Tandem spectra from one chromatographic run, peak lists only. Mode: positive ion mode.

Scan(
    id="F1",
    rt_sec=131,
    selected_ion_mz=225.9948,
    mz_values=[84.960, 131.047, 145.098, 159.039, 165.893, 167.104, 168.021, 175.036, 183.037, 184.968, 201.089, 204.024, 207.987, 209.981],
    intensity_values=[22, 24, 22, 33, 28, 22, 19, 29, 18, 100, 19, 22, 35, 21]
)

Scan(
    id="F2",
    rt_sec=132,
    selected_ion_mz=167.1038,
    mz_values=[84.959, 85.023, 96.994, 102.972, 124.081, 125.988, 128.048, 138.936, 143.995, 162.010, 167.105],
    intensity_values=[60, 2, 4, 18, 4, 21, 9, 3, 48, 12, 100]
)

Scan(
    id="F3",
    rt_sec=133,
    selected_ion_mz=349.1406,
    mz_values=[186.995, 191.024, 220.993, 250.950, 260.096, 271.942, 275.877, 282.841, 287.060, 316.963, 327.116, 330.899, 338.881, 349.144],
    intensity_values=[10, 14, 12, 14, 11, 10, 13, 15, 10, 12, 20, 14, 10, 100]
)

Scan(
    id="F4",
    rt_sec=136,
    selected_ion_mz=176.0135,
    mz_values=[106.990, 130.011, 157.093, 157.983, 164.073, 165.036],
    intensity_values=[74, 100, 86, 54, 66, 71]
)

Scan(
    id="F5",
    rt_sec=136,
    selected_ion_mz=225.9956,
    mz_values=[131.050, 138.961, 147.046, 159.044, 163.943, 173.058, 175.039, 182.979, 184.901, 184.971, 186.957, 201.052, 204.971, 209.980],
    intensity_values=[24, 21, 25, 50, 28, 28, 49, 28, 28, 100, 32, 20, 27, 20]
)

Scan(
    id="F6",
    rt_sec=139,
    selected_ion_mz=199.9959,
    mz_values=[78.097, 106.990, 125.059, 140.961, 142.878, 158.966, 171.936, 176.018, 176.047, 176.980, 180.947, 194.103, 194.994, 199.997],
    intensity_values=[8, 11, 8, 6, 7, 9, 7, 21, 7, 32, 8, 9, 7, 100]
)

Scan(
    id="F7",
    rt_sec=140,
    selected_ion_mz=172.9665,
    mz_values=[84.957, 85.945, 126.039, 132.006, 142.996, 143.992, 147.039, 149.021, 149.983, 150.017, 155.977, 161.035, 168.025, 170.041],
    intensity_values=[12, 9, 10, 31, 10, 10, 9, 14, 11, 100, 9, 11, 10, 12]
)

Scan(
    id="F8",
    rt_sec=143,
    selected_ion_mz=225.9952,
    mz_values=[117.979, 129.069, 131.047, 144.009, 158.080, 159.047, 160.982, 175.035, 184.968, 187.051, 190.926, 202.977, 214.063, 225.997],
    intensity_values=[22, 42, 21, 22, 27, 24, 21, 100, 48, 51, 29, 23, 32, 22]
)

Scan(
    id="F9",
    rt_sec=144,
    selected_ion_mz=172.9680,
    mz_values=[130.057, 131.932, 131.983, 134.973, 143.986, 150.014, 150.999, 155.000, 156.952, 161.007, 169.047, 169.999, 170.040, 172.967],
    intensity_values=[12, 10, 8, 9, 10, 100, 8, 9, 9, 9, 11, 9, 8, 8]
)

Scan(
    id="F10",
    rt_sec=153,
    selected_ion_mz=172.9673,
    mz_values=[78.995, 84.958, 109.107, 130.966, 131.001, 133.975, 142.953, 143.996, 147.040, 150.014, 156.961, 159.969, 168.024, 170.041],
    intensity_values=[9, 11, 14, 8, 8, 10, 16, 14, 9, 100, 9, 11, 14, 9]
)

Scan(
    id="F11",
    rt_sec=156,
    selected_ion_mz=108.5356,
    mz_values=[87.005, 89.507, 96.012, 97.513, 98.513],
    intensity_values=[19, 12, 15, 7, 100]
)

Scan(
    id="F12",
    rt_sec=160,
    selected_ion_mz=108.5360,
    mz_values=[87.005, 96.008, 97.517, 98.490, 98.512],
    intensity_values=[12, 9, 6, 8, 100]
)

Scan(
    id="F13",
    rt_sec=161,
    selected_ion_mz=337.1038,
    mz_values=[84.966, 168.034, 199.077, 214.914, 258.899, 260.913, 277.887, 288.888, 294.917, 300.103, 308.921, 312.934, 313.931, 318.956],
    intensity_values=[38, 32, 28, 25, 24, 34, 23, 25, 100, 26, 29, 65, 25, 22]
)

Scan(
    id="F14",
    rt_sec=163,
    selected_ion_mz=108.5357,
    mz_values=[87.002, 89.505, 96.008, 97.511, 98.512],
    intensity_values=[21, 10, 18, 12, 100]
)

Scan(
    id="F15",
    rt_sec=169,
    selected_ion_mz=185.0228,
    mz_values=[127.093, 133.979, 142.957, 142.985, 143.988, 144.994, 160.976, 161.035, 163.965, 170.041, 170.069, 178.946, 181.962, 183.091],
    intensity_values=[15, 18, 27, 27, 20, 27, 16, 100, 15, 48, 16, 15, 19, 15]
)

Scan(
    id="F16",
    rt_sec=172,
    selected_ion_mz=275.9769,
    mz_values=[138.013, 152.954, 194.938, 198.954, 204.935, 216.951, 234.952, 235.949, 248.941, 252.969, 254.959, 256.910, 257.968, 267.058],
    intensity_values=[9, 6, 8, 15, 6, 7, 100, 7, 6, 15, 9, 7, 15, 6]
)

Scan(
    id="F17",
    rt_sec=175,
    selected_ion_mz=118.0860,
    mz_values=[96.994, 118.085],
    intensity_values=[6, 100]
)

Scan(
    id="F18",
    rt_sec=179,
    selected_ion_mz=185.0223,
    mz_values=[84.965, 119.977, 145.955, 152.033, 153.048, 157.137, 161.109, 169.050, 170.042, 173.042, 174.979, 179.048, 180.044, 181.026],
    intensity_values=[21, 20, 17, 38, 21, 28, 20, 21, 100, 37, 26, 17, 17, 21]
)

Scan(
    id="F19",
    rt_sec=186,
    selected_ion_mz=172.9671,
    mz_values=[102.969, 125.987, 130.006, 130.036, 132.007, 150.013, 151.002, 151.981, 152.036, 152.065, 169.001, 170.041],
    intensity_values=[9, 10, 7, 10, 7, 100, 6, 8, 13, 7, 8, 19]
)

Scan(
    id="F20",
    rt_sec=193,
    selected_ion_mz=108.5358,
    mz_values=[87.003, 87.046, 96.007, 105.006],
    intensity_values=[100, 24, 67, 20]
)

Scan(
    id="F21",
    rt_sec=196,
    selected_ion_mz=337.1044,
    mz_values=[103.077, 221.905, 241.207, 248.937, 277.213, 277.911, 294.917, 296.910, 308.912, 312.925, 315.106, 317.936, 320.166, 337.102],
    intensity_values=[6, 5, 5, 5, 6, 5, 13, 7, 10, 14, 7, 6, 6, 100]
)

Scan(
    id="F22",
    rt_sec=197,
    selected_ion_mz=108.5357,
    mz_values=[86.008, 87.003, 96.009, 98.012],
    intensity_values=[27, 100, 56, 26]
)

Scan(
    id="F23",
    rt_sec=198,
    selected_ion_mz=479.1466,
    mz_values=[155.084, 232.081, 234.127, 251.067, 252.066, 269.081, 285.037, 309.847, 320.328, 360.952, 375.884, 388.954, 405.343, 419.842],
    intensity_values=[12, 12, 16, 100, 26, 78, 12, 18, 13, 13, 17, 15, 14, 14]
)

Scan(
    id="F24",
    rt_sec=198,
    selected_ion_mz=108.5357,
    mz_values=[76.979, 95.011, 96.007],
    intensity_values=[97, 65, 100]
)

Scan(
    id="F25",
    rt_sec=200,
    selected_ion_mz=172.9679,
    mz_values=[122.019, 130.039, 131.932, 132.001, 144.002, 149.022, 150.014, 162.010, 166.073, 167.947, 170.042, 172.970],
    intensity_values=[11, 10, 7, 15, 10, 8, 100, 12, 5, 10, 22, 11]
)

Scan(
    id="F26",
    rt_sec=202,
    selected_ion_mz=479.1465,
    mz_values=[126.043, 157.085, 229.085, 251.068, 253.110, 269.077, 331.848, 350.858, 359.893, 388.779, 411.302, 413.398, 420.825, 463.832],
    intensity_values=[7, 11, 6, 100, 23, 24, 7, 7, 10, 6, 10, 7, 8, 6]
)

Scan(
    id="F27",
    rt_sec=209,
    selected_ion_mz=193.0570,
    mz_values=[135.045, 135.118, 136.103, 147.034, 151.949, 154.072, 160.021, 161.036, 170.044, 175.033, 179.048, 184.047, 191.052, 193.060],
    intensity_values=[30, 35, 42, 33, 30, 28, 34, 100, 60, 26, 35, 31, 34, 72]
)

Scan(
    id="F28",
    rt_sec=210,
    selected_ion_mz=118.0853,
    mz_values=[100.029, 118.086],
    intensity_values=[7, 100]
)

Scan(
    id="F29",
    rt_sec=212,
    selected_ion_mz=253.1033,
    mz_values=[118.068, 123.043, 136.008, 137.032, 137.059, 138.061, 147.997, 179.069, 210.073, 212.960, 216.946, 234.957, 248.936, 253.102],
    intensity_values=[10, 65, 8, 8, 13, 11, 9, 50, 8, 22, 13, 47, 8, 100]
)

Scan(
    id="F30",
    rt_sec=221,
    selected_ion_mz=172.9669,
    mz_values=[88.012, 97.000, 131.068, 131.933, 132.004, 139.040, 143.985, 147.043, 150.014, 156.972, 161.038, 168.025, 170.043, 172.963],
    intensity_values=[18, 9, 15, 10, 19, 11, 22, 13, 100, 16, 14, 11, 16, 22]
)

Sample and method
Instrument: maXis 4G
Run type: blank
Data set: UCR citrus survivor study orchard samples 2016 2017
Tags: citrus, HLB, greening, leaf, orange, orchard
